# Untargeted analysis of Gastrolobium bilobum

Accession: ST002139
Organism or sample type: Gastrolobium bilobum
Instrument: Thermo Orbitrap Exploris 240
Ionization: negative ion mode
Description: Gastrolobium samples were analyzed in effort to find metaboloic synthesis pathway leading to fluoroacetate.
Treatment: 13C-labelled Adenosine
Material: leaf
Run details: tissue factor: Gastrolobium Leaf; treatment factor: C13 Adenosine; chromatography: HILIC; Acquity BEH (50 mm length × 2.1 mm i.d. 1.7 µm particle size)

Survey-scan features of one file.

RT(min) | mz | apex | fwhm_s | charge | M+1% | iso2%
0.73 | 87.0087 | 5.7e4 | 15 | - | - | -
0.73 | 448.1826 | 1.9e5 | 4 | - | - | -
0.73 | 223.9086 | 5.2e4 | 9 | - | - | -
0.74 | 449.1861 | 4.9e4 | 3 | - | - | -
0.74 | 66.0098 | 8.1e4 | 3 | - | - | -
0.74 | 189.9316 | 6.4e4 | 25 | - | - | -
0.74 | 209.0431 | 1.6e5 | 2 | - | - | -
0.74 | 197.8080 | 1.2e5 | 5 | - | - | -
0.74 | 431.1923 | 9.2e4 | 3 | 1 | 30 | -
0.74 | 153.8686 | 5.2e4 | 5 | - | - | -
0.74 | 162.8391 | 3.2e5 | 25 | - | - | -
0.74 | 250.0568 | 1.1e5 | 2 | - | - | -
0.74 | 286.9863 | 1.1e5 | 2 | - | - | -
0.74 | 259.8162 | 8.2e4 | 6 | - | - | -
0.74 | 225.0172 | 6.8e4 | 3 | - | - | -
0.74 | 199.8050 | 6.5e4 | 3 | - | - | -
0.74 | 418.0992 | 5.2e4 | 4 | - | - | -
0.75 | 257.8192 | 2.5e5 | 7 | - | - | -
0.75 | 213.8793 | 1.3e5 | 21 | - | - | -
0.75 | 195.8109 | 1.0e5 | 3 | - | - | -
0.75 | 93.0079 | 3.9e5 | 2 | - | - | -
0.75 | 180.8997 | 1.4e5 | 25 | - | - | -
0.75 | 181.0718 | 7.6e4 | 2 | - | - | -
0.75 | 272.0389 | 4.8e4 | 2 | - | - | -
0.75 | 160.8420 | 3.1e5 | 24 | - | - | -
0.76 | 169.8340 | 1.7e5 | 10 | - | - | -
0.76 | 167.8367 | 1.3e5 | 8 | - | - | -
0.76 | 171.8315 | 7.9e4 | 7 | - | - | -
0.76 | 253.0677 | 4.6e4 | 3 | - | - | -
0.76 | 244.0045 | 8.2e4 | 3 | - | - | -
0.76 | 255.9271 | 4.8e4 | 2 | - | - | -
0.76 | 227.0595 | 4.6e4 | 6 | - | - | -
0.76 | 115.0036 | 4.8e4 | 3 | - | - | -
0.77 | 390.8703 | 8.8e4 | 27 | - | - | -
0.77 | 433.2081 | 5.5e4 | 5 | - | - | -
0.77 | 215.0925 | 7.1e4 | 3 | - | - | -
0.77 | 68.9958 | 7.9e4 | 4 | - | - | -
0.78 | 258.9159 | 1.5e5 | 26 | - | - | -
0.78 | 173.0456 | 6.4e4 | 3 | - | - | -
0.78 | 115.0401 | 6.0e4 | 9 | - | - | -
0.78 | 310.1158 | 4.7e4 | 7 | - | - | -
0.79 | 230.9601 | 1.8e5 | 3 | - | - | -
0.79 | 93.0079 | 4.1e5 | 4 | - | - | -
0.79 | 216.0125 | 1.6e5 | 2 | - | - | -
0.80 | 342.8773 | 5.0e4 | 7 | - | - | -
0.80 | 199.0224 | 6.2e4 | 2 | - | - | -
0.81 | 231.9450 | 1.3e5 | 8 | - | - | -
0.81 | 415.0859 | 9.0e4 | 3 | - | - | -
0.81 | 289.1658 | 4.8e4 | 4 | - | - | -
0.82 | 357.0981 | 8.7e4 | 4 | 1 | 27 | -
0.82 | 348.1018 | 1.1e5 | 4 | - | - | -
0.83 | 93.0079 | 3.8e5 | 1 | - | - | -
0.83 | 339.0666 | 6.5e4 | 4 | - | - | -
0.83 | 299.9191 | 1.3e5 | 26 | - | - | -
0.83 | 119.9470 | 8.3e4 | 27 | - | - | -
0.83 | 102.9568 | 5.7e4 | 19 | - | - | -
0.83 | 182.8967 | 5.2e4 | 3 | - | - | -
0.84 | 68.9958 | 7.1e4 | 5 | - | - | -
0.85 | 129.9758 | 1.5e5 | 27 | - | - | -
0.85 | 172.0209 | 1.0e5 | 7 | - | - | -
0.85 | 326.9034 | 7.5e4 | 14 | - | - | -
0.86 | 93.0079 | 3.6e5 | 1 | - | - | -
0.86 | 498.0242 | 5.0e4 | 8 | - | - | -
0.86 | 298.0369 | 4.6e5 | 8 | 1 | 9 | -
0.86 | 170.0239 | 3.2e5 | 7 | 1 | 7 | -
0.86 | 180.0527 | 1.1e5 | 4 | - | - | -
0.86 | 198.0400 | 6.4e4 | 3 | - | - | -
0.86 | 72.9931 | 5.2e4 | 1 | - | - | -
0.86 | 135.0443 | 5.1e4 | 2 | - | - | -
0.86 | 262.9756 | 7.2e4 | 3 | - | - | -
0.86 | 287.1501 | 5.4e4 | 3 | - | - | -
0.87 | 134.8946 | 1.4e5 | 24 | - | - | -
0.87 | 233.9434 | 9.0e4 | 7 | - | - | -
0.87 | 88.0040 | 6.2e4 | 4 | - | - | -
0.87 | 285.9085 | 5.3e4 | 7 | - | - | -
0.87 | 233.9725 | 3.1e5 | 7 | - | - | -
0.87 | 231.0774 | 2.3e5 | 13 | - | - | -
0.88 | 349.8672 | 6.4e4 | 7 | - | - | -
0.89 | 235.0584 | 7.8e4 | 3 | - | - | -
0.89 | 187.0612 | 5.4e4 | 3 | - | - | -
0.89 | 131.0350 | 9.9e4 | 3 | - | - | -
0.89 | 229.9011 | 7.5e4 | 23 | - | - | -
0.89 | 93.0079 | 4.0e5 | 3 | - | - | -
0.89 | 274.0184 | 5.3e4 | 3 | - | - | -
0.90 | 100.0040 | 2.2e5 | 5 | - | - | -
0.90 | 157.0143 | 1.9e5 | 2 | - | - | -
0.90 | 163.8974 | 5.8e4 | 16 | - | - | -
0.91 | 72.9931 | 1.4e5 | 5 | - | - | -
0.91 | 177.0405 | 1.7e5 | 3 | - | - | -
0.91 | 124.9840 | 9.2e4 | 7 | - | - | -
0.91 | 180.9731 | 6.1e4 | 9 | - | - | -
0.92 | 223.0459 | 1.0e5 | 3 | - | - | -
0.92 | 146.9225 | 5.7e4 | 7 | - | - | -
0.92 | 291.0335 | 1.4e5 | 3 | - | - | -
0.92 | 213.0172 | 2.1e5 | 3 | - | - | -
0.92 | 129.9364 | 1.8e5 | 27 | - | - | -
0.92 | 137.0357 | 9.1e4 | 3 | - | - | -
0.92 | 240.0361 | 4.1e5 | 3 | - | - | -
0.93 | 132.8679 | 1.5e5 | 22 | - | - | -
0.93 | 215.0142 | 6.8e4 | 3 | - | - | -
0.93 | 157.0506 | 1.8e5 | 4 | - | - | -
0.93 | 363.0808 | 6.3e4 | 3 | - | - | -
0.94 | 337.0693 | 2.5e5 | 3 | - | - | -
0.94 | 415.0860 | 9.5e4 | 4 | - | - | -
0.94 | 93.0079 | 4.0e5 | 3 | - | - | -
0.94 | 99.0087 | 3.2e5 | 2 | - | - | -
0.94 | 348.1020 | 1.2e5 | 3 | - | - | -
0.95 | 450.1982 | 6.6e4 | 3 | - | - | -
0.95 | 433.2082 | 5.3e4 | 4 | - | - | -
0.95 | 339.0666 | 8.0e4 | 2 | - | - | -
0.95 | 128.9596 | 1.7e5 | 5 | - | - | -
0.96 | 91.0072 | 3.1e5 | 6 | - | - | -
0.96 | 91.0066 | 3.1e5 | 3 | - | - | -
0.96 | 129.0193 | 3.9e5 | 2 | - | - | -
0.96 | 173.0819 | 9.4e4 | 4 | - | - | -
0.96 | 190.0543 | 5.6e4 | 4 | - | - | -
0.96 | 203.0921 | 4.6e4 | 4 | - | - | -
0.97 | 253.0314 | 1.4e5 | 3 | - | - | -
0.97 | 315.8843 | 4.8e4 | 3 | - | - | -
0.97 | 227.0603 | 5.4e4 | 2 | - | - | -
0.97 | 332.0965 | 1.1e5 | 2 | - | - | -
0.97 | 349.0777 | 1.0e5 | 4 | - | - | -
0.97 | 111.0087 | 4.6e5 | 1 | - | - | -
0.98 | 227.0104 | 7.7e4 | 1 | - | - | -
0.98 | 292.0310 | 2.7e5 | 7 | - | - | -
0.98 | 191.0561 | 1.3e5 | 4 | - | - | -
0.98 | 254.0800 | 9.9e4 | 4 | - | - | -
0.98 | 273.9422 | 7.8e4 | 2 | - | - | -
0.98 | 354.0786 | 5.5e4 | 2 | - | - | -
0.99 | 219.1066 | 2.7e5 | 3 | - | - | -
0.99 | 303.0810 | 1.6e5 | 3 | - | - | -
0.99 | 437.2139 | 1.2e5 | 2 | - | - | -
0.99 | 318.0286 | 2.2e5 | 3 | - | - | -
0.99 | 286.0908 | 1.8e5 | 3 | - | - | -
0.99 | 319.0548 | 7.1e4 | 2 | - | - | -
0.99 | 146.0346 | 6.4e4 | 3 | - | - | -
1.00 | 365.0726 | 8.4e4 | 3 | - | - | -
1.00 | 75.0087 | 6.5e4 | 6 | - | - | -
1.00 | 336.9998 | 5.1e4 | 3 | - | - | -
1.00 | 136.8917 | 6.5e4 | 1 | - | - | -
1.00 | 80.0016 | 4.6e4 | 1 | - | - | -
1.00 | 276.0621 | 4.8e4 | 2 | - | - | -
1.01 | 446.0389 | 9.0e4 | 2 | - | - | -
1.01 | 371.0049 | 5.6e4 | 1 | - | - | -
1.01 | 63.5043 | 5.1e4 | 1 | - | - | -
1.01 | 414.1018 | 1.4e5 | 2 | - | - | -
1.01 | 202.0724 | 6.8e4 | 2 | - | - | -
1.01 | 189.9315 | 5.3e4 | 1 | - | - | -
1.01 | 288.9499 | 4.6e4 | 2 | - | - | -
1.01 | 337.0188 | 1.2e5 | 6 | - | - | -
1.01 | 447.0931 | 6.8e4 | 5 | - | - | -
1.01 | 304.0286 | 4.9e4 | 3 | - | - | -
1.01 | 257.0235 | 8.3e4 | 4 | - | - | -
1.01 | 332.9492 | 6.8e4 | 2 | - | - | -
1.02 | 156.9755 | 6.9e4 | 2 | - | - | -
1.02 | 63.5041 | 6.1e4 | 1 | - | - | -
1.02 | 146.9660 | 2.6e5 | 5 | - | - | -
1.02 | 226.0124 | 8.2e4 | 5 | - | - | -
1.02 | 399.9355 | 7.6e4 | 4 | - | - | -
1.02 | 78.9189 | 6.5e4 | 2 | - | - | -
1.02 | 335.9420 | 5.8e4 | 3 | - | - | -
1.02 | 308.9556 | 1.1e5 | 5 | - | - | -
1.02 | 369.0076 | 7.4e4 | 1 | - | - | -
1.02 | 56.7495 | 5.2e4 | 4 | - | - | -
1.03 | 331.9478 | 3.0e5 | 4 | - | - | -
1.03 | 80.9169 | 1.0e5 | 3 | - | - | -
1.03 | 231.9390 | 8.2e4 | 2 | - | - | -
1.03 | 190.8424 | 6.6e4 | 2 | - | - | -
1.03 | 250.0028 | 3.0e5 | 6 | - | - | -
1.03 | 280.9157 | 1.5e5 | 4 | - | - | -
1.03 | 257.9867 | 1.5e5 | 5 | - | - | -
1.03 | 308.9841 | 1.8e5 | 4 | - | - | -
1.03 | 126.9050 | 8.7e4 | 4 | - | - | -
1.03 | 348.0157 | 8.3e4 | 2 | - | - | -
1.03 | 448.9607 | 8.1e4 | 4 | - | - | -
1.04 | 351.0326 | 2.1e5 | 2 | - | - | -
1.04 | 415.0130 | 1.7e5 | 4 | - | - | -
1.04 | 345.9634 | 9.0e4 | 5 | - | - | -
1.04 | 224.7629 | 7.3e4 | 3 | - | - | -
1.04 | 93.0079 | 4.4e5 | 8 | - | - | -
1.04 | 182.9702 | 2.0e5 | 5 | - | - | -
1.04 | 230.9979 | 1.6e5 | 2 | - | - | -
1.04 | 307.9348 | 1.2e5 | 5 | - | - | -
1.04 | 291.9469 | 1.2e5 | 3 | - | - | -
1.04 | 222.7649 | 1.0e5 | 2 | - | - | -
1.04 | 318.9321 | 9.4e4 | 1 | - | - | -
1.04 | 199.9603 | 8.1e4 | 2 | - | - | -
1.04 | 221.0190 | 8.0e4 | 1 | - | - | -
1.04 | 230.9677 | 7.3e4 | 4 | - | - | -
1.04 | 166.9962 | 3.6e5 | 5 | - | - | -
1.04 | 423.1045 | 2.5e5 | 3 | - | - | -
1.04 | 307.0173 | 1.9e5 | 6 | - | - | -
1.04 | 324.9580 | 1.2e5 | 4 | - | - | -
1.04 | 400.9451 | 4.4e5 | 3 | 1 | 25 | -
1.04 | 447.9587 | 3.8e5 | 3 | - | - | -
1.04 | 435.9583 | 1.6e5 | 3 | - | - | -
1.04 | 503.1955 | 1.1e5 | 2 | - | - | -
1.04 | 302.0658 | 1.0e5 | 6 | - | - | -
1.04 | 194.9059 | 7.6e4 | 2 | - | - | -
1.04 | 234.8323 | 7.2e4 | 5 | - | - | -
1.05 | 68.0016 | 1.7e5 | 2 | - | - | -
1.05 | 353.0306 | 1.7e5 | 2 | - | - | -
1.05 | 418.9552 | 1.1e5 | 4 | - | - | -
1.05 | 231.9240 | 8.7e4 | 3 | - | - | -
1.05 | 340.9214 | 8.7e4 | 6 | - | - | -
1.05 | 273.9610 | 8.3e4 | 3 | - | - | -
1.05 | 183.9866 | 7.7e4 | 4 | - | - | -
1.05 | 295.0307 | 6.3e4 | 2 | - | - | -
1.05 | 192.0231 | 1.5e5 | 5 | - | - | -
1.05 | 238.0091 | 1.0e5 | 4 | - | - | -
1.05 | 425.0030 | 8.7e4 | 2 | - | - | -
1.05 | 256.9706 | 2.8e5 | 5 | - | - | -
1.05 | 178.8152 | 2.3e5 | 3 | - | - | -
1.05 | 197.0068 | 1.4e5 | 4 | - | - | -
1.05 | 289.9240 | 8.9e4 | 3 | - | - | -
1.05 | 288.9495 | 8.3e4 | 1 | - | - | -
1.05 | 204.0854 | 5.7e4 | 1 | - | - | -
1.05 | 226.0122 | 5.3e4 | 1 | - | - | -
1.05 | 272.9344 | 3.7e5 | 5 | - | - | -
1.05 | 101.0244 | 1.5e5 | 6 | - | - | -
1.05 | 430.9868 | 1.0e5 | 5 | - | - | -
1.05 | 134.0474 | 9.4e4 | 1 | - | - | -
1.05 | 254.9332 | 2.4e5 | 3 | - | - | -
1.05 | 309.0801 | 1.6e5 | 2 | - | - | -
1.05 | 180.8130 | 1.0e5 | 2 | - | - | -
1.05 | 405.0063 | 1.0e5 | 7 | - | - | -
1.05 | 63.5043 | 8.4e4 | 2 | - | - | -
1.05 | 333.0990 | 6.4e4 | 1 | - | - | -
1.06 | 307.0830 | 3.8e5 | 3 | - | - | -
1.06 | 176.8173 | 1.7e5 | 3 | - | - | -
1.06 | 147.0299 | 1.6e5 | 5 | - | - | -
1.06 | 86.0328 | 7.9e4 | 2 | - | - | -
1.06 | 329.0853 | 2.7e5 | 3 | - | - | -
1.06 | 259.0071 | 2.2e5 | 5 | - | - | -
1.06 | 309.0464 | 2.1e5 | 4 | - | - | -
1.06 | 367.0881 | 1.7e5 | 4 | - | - | -
1.06 | 669.1310 | 1.1e5 | 2 | - | - | -
1.06 | 477.1037 | 4.8e5 | 3 | 1 | 31 | -
1.06 | 353.1090 | 1.2e5 | 4 | - | - | -
1.06 | 117.0193 | 9.4e4 | 4 | - | - | -
1.06 | 59.0133 | 8.5e4 | 2 | - | - | -
1.06 | 252.9353 | 2.4e5 | 3 | - | - | -
1.06 | 176.0645 | 9.6e4 | 4 | - | - | -
1.07 | 100.0121 | 3.1e5 | 7 | - | - | -
1.07 | 280.0311 | 1.8e5 | 2 | - | - | -
1.07 | 319.1161 | 1.6e5 | 4 | - | - | -
1.07 | 554.9959 | 1.1e5 | 1 | - | - | -
1.07 | 68.0142 | 4.9e4 | 1 | - | - | -
1.07 | 175.0132 | 2.8e5 | 3 | - | - | -
1.07 | 174.0169 | 2.5e5 | 3 | - | - | -
1.07 | 93.0206 | 1.5e5 | 3 | - | - | -
1.07 | 115.0037 | 1.1e5 | 4 | - | - | -
1.07 | 83.0138 | 2.4e5 | 4 | - | - | -
1.07 | 304.0286 | 7.8e4 | 2 | - | - | -
1.07 | 344.9787 | 6.5e4 | 2 | - | - | -
1.07 | 382.0629 | 1.8e5 | 2 | - | - | -
1.07 | 337.0778 | 1.3e5 | 3 | - | - | -
1.07 | 375.0158 | 7.9e4 | 2 | - | - | -
1.07 | 101.0130 | 5.7e4 | 2 | - | - | -
1.08 | 71.0138 | 4.4e5 | 5 | - | - | -
1.08 | 364.0523 | 4.3e5 | 2 | - | - | -
1.08 | 339.1045 | 1.3e5 | 3 | - | - | -
1.08 | 275.0409 | 8.9e4 | 1 | - | - | -
1.08 | 234.8323 | 8.1e4 | 1 | - | - | -
1.08 | 267.0357 | 6.4e4 | 2 | - | - | -
1.08 | 145.0142 | 4.5e5 | 3 | - | - | -
1.08 | 336.9989 | 3.0e5 | 2 | - | - | -
1.08 | 445.1226 | 1.1e5 | 2 | - | - | -
1.08 | 296.9815 | 1.1e5 | 4 | - | - | -
1.08 | 221.0189 | 9.3e4 | 4 | - | - | -
1.08 | 87.0088 | 5.5e4 | 5 | - | - | -
1.08 | 380.0823 | 4.9e4 | 2 | - | - | -
1.08 | 263.0408 | 2.5e5 | 3 | - | - | -
1.08 | 322.1144 | 1.9e5 | 2 | - | - | -
1.08 | 73.0295 | 1.5e5 | 5 | - | - | -
1.08 | 163.0248 | 8.2e4 | 6 | - | - | -
1.08 | 57.0346 | 5.2e5 | 7 | - | - | -
1.08 | 271.1063 | 2.8e5 | 3 | - | - | -
1.08 | 357.0048 | 1.8e5 | 2 | - | - | -
1.09 | 316.1085 | 5.6e5 | 4 | - | - | -
1.09 | 223.0460 | 5.4e4 | 1 | - | - | -
1.09 | 315.1051 | 1.2e5 | 4 | - | - | -
1.09 | 196.1077 | 1.1e5 | 3 | - | - | -
1.09 | 236.0413 | 1.9e5 | 3 | - | - | -
1.09 | 102.0196 | 8.8e4 | 3 | - | - | -
1.09 | 177.0405 | 7.8e4 | 3 | - | - | -
1.09 | 466.2169 | 7.0e4 | 1 | - | - | -
1.10 | 134.0476 | 1.3e5 | 2 | - | - | -
1.10 | 492.3139 | 9.8e4 | 2 | - | - | -
1.10 | 91.0103 | 6.4e4 | 3 | - | - | -
1.10 | 190.0357 | 3.3e5 | 4 | - | - | -
1.10 | 83.0138 | 1.3e5 | 1 | - | - | -
1.10 | 195.0511 | 1.1e5 | 7 | - | - | -
1.10 | 184.0746 | 8.3e4 | 3 | - | - | -
1.10 | 111.0113 | 4.6e4 | 1 | - | - | -
1.11 | 101.0244 | 1.1e5 | 2 | - | - | -
1.11 | 266.0894 | 8.6e4 | 4 | - | - | -
1.11 | 343.2084 | 5.7e4 | 1 | - | - | -
1.11 | 90.9998 | 3.2e5 | 2 | - | - | -
1.11 | 211.0936 | 2.2e5 | 3 | - | - | -
1.11 | 294.0282 | 1.2e5 | 3 | - | - | -
1.11 | 68.9958 | 6.6e4 | 2 | - | - | -
1.11 | 319.0671 | 6.2e4 | 3 | - | - | -
1.11 | 361.1379 | 5.8e4 | 2 | - | - | -
1.11 | 200.0678 | 3.4e5 | 7 | - | - | -
1.11 | 154.0623 | 2.1e5 | 7 | - | - | -
1.11 | 385.0993 | 1.6e5 | 3 | - | - | -
1.12 | 291.0359 | 6.2e4 | 1 | - | - | -
1.12 | 262.0908 | 5.4e4 | 1 | - | - | -
1.12 | 281.0515 | 3.2e5 | 2 | 1 | 15 | -
1.12 | 311.0184 | 8.6e4 | 3 | - | - | -
1.12 | 161.0820 | 5.6e4 | 2 | - | - | -
1.12 | 267.0357 | 5.2e4 | 1 | - | - | -
1.12 | 249.0252 | 5.1e4 | 1 | - | - | -
1.12 | 362.0155 | 4.6e4 | 1 | - | - | -
1.12 | 325.0777 | 7.4e4 | 2 | - | - | -
1.12 | 433.2081 | 6.6e4 | 2 | - | - | -
1.12 | 309.0802 | 4.5e4 | 1 | - | - | -
1.12 | 334.1020 | 3.7e5 | 2 | - | - | -
1.12 | 191.0561 | 7.3e4 | 5 | - | - | -
1.13 | 175.0612 | 2.9e5 | 3 | - | - | -
1.13 | 253.0314 | 1.8e5 | 3 | - | - | -
1.13 | 228.0837 | 1.7e5 | 2 | - | - | -
1.13 | 280.0311 | 1.4e5 | 2 | - | - | -
1.13 | 329.0852 | 9.3e4 | 2 | - | - | -
1.13 | 203.0186 | 9.1e4 | 2 | - | - | -
1.13 | 330.0831 | 8.1e4 | 4 | - | - | -
1.13 | 226.0124 | 7.2e4 | 3 | - | - | -
1.13 | 292.0312 | 5.5e4 | 2 | - | - | -
1.13 | 293.0515 | 5.0e4 | 1 | - | - | -
1.13 | 383.0825 | 4.9e4 | 1 | - | - | -
1.13 | 135.0313 | 4.8e5 | 3 | - | - | -
1.13 | 309.0465 | 8.5e4 | 2 | - | - | -
1.13 | 304.0287 | 7.5e4 | 2 | - | - | -
1.13 | 353.1090 | 6.2e4 | 2 | - | - | -
1.13 | 88.0040 | 6.8e4 | 4 | - | - | -
1.13 | 554.9969 | 5.1e4 | 2 | - | - | -
1.13 | 271.0062 | 4.8e4 | 1 | - | - | -
1.14 | 68.0016 | 1.1e5 | 2 | - | - | -
1.14 | 250.0028 | 9.7e4 | 2 | - | - | -
1.14 | 307.9347 | 6.7e4 | 3 | - | - | -
1.14 | 230.9980 | 6.4e4 | 2 | - | - | -
1.14 | 331.9476 | 5.4e4 | 2 | - | - | -
1.14 | 272.0259 | 1.1e5 | 5 | - | - | -
1.14 | 390.8704 | 6.4e4 | 3 | - | - | -
1.14 | 80.0016 | 6.0e4 | 3 | - | - | -
1.14 | 93.0079 | 4.3e5 | 3 | - | - | -
1.14 | 405.0066 | 6.5e4 | 2 | - | - | -
1.14 | 244.0589 | 5.0e4 | 2 | - | - | -
1.14 | 302.9436 | 4.9e4 | 1 | - | - | -
1.15 | 417.0788 | 2.0e5 | 3 | - | - | -
1.15 | 191.9322 | 5.8e4 | 3 | - | - | -
1.15 | 287.1501 | 1.5e5 | 2 | - | - | -
1.15 | 215.0924 | 4.6e4 | 1 | - | - | -
1.15 | 96.0203 | 5.1e4 | 1 | - | - | -
1.15 | 347.0732 | 1.1e5 | 2 | - | - | -
1.16 | 292.0776 | 1.2e5 | 3 | - | - | -
1.16 | 281.0449 | 9.9e4 | 3 | - | - | -
1.16 | 436.8744 | 6.3e4 | 2 | - | - | -
1.16 | 255.0111 | 4.9e4 | 4 | - | - | -
1.16 | 418.0819 | 4.6e4 | 2 | - | - | -
1.16 | 388.9924 | 1.4e5 | 3 | - | - | -
1.16 | 333.0942 | 9.3e4 | 5 | - | - | -
1.16 | 111.0203 | 5.5e4 | 2 | - | - | -
1.16 | 282.0394 | 1.6e5 | 3 | - | - | -
1.16 | 359.0608 | 1.3e5 | 3 | - | - | -
1.16 | 383.9904 | 1.0e5 | 3 | - | - | -
1.16 | 227.0606 | 7.7e4 | 1 | - | - | -
1.16 | 305.0010 | 4.6e4 | 1 | - | - | -
1.16 | 332.0735 | 7.9e4 | 3 | - | - | -
1.16 | 282.0485 | 5.5e4 | 3 | - | - | -
1.16 | 332.9586 | 4.9e4 | 2 | - | - | -
1.17 | 410.9744 | 6.2e4 | 3 | - | - | -
1.17 | 340.9212 | 5.8e4 | 4 | - | - | -
1.17 | 311.0499 | 1.8e5 | 3 | - | - | -
1.17 | 327.0235 | 1.3e5 | 2 | - | - | -
1.17 | 68.9958 | 7.9e4 | 3 | - | - | -
1.17 | 488.9175 | 6.1e4 | 2 | - | - | -
1.17 | 302.0454 | 1.2e5 | 3 | - | - | -
1.17 | 317.0876 | 6.3e4 | 2 | - | - | -
1.17 | 360.0654 | 5.5e4 | 2 | - | - | -
1.17 | 284.0559 | 5.4e4 | 2 | - | - | -
1.17 | 407.0520 | 4.9e5 | 4 | 1 | 16 | -
1.17 | 342.9871 | 2.9e5 | 3 | - | - | -
1.17 | 339.0931 | 8.0e4 | 3 | - | - | -
1.17 | 248.0792 | 7.2e4 | 4 | - | - | -
1.17 | 311.0748 | 2.4e5 | 3 | - | - | -
1.17 | 310.0709 | 1.0e5 | 3 | - | - | -
1.17 | 246.0722 | 9.3e4 | 3 | - | - | -
1.17 | 360.9981 | 7.0e4 | 4 | - | - | -
1.17 | 403.0995 | 6.3e4 | 1 | - | - | -
1.17 | 245.0772 | 4.8e4 | 2 | - | - | -
1.18 | 149.0456 | 7.5e4 | 7 | - | - | -
1.18 | 294.0844 | 6.9e4 | 4 | - | - | -
1.18 | 309.0680 | 2.9e5 | 3 | - | - | -
1.18 | 291.0837 | 9.9e4 | 2 | - | - | -
1.18 | 159.0300 | 5.1e4 | 2 | - | - | -
1.18 | 391.1360 | 1.3e5 | 1 | - | - | -
1.18 | 268.0552 | 6.8e4 | 7 | - | - | -
1.18 | 275.9060 | 6.3e4 | 6 | - | - | -
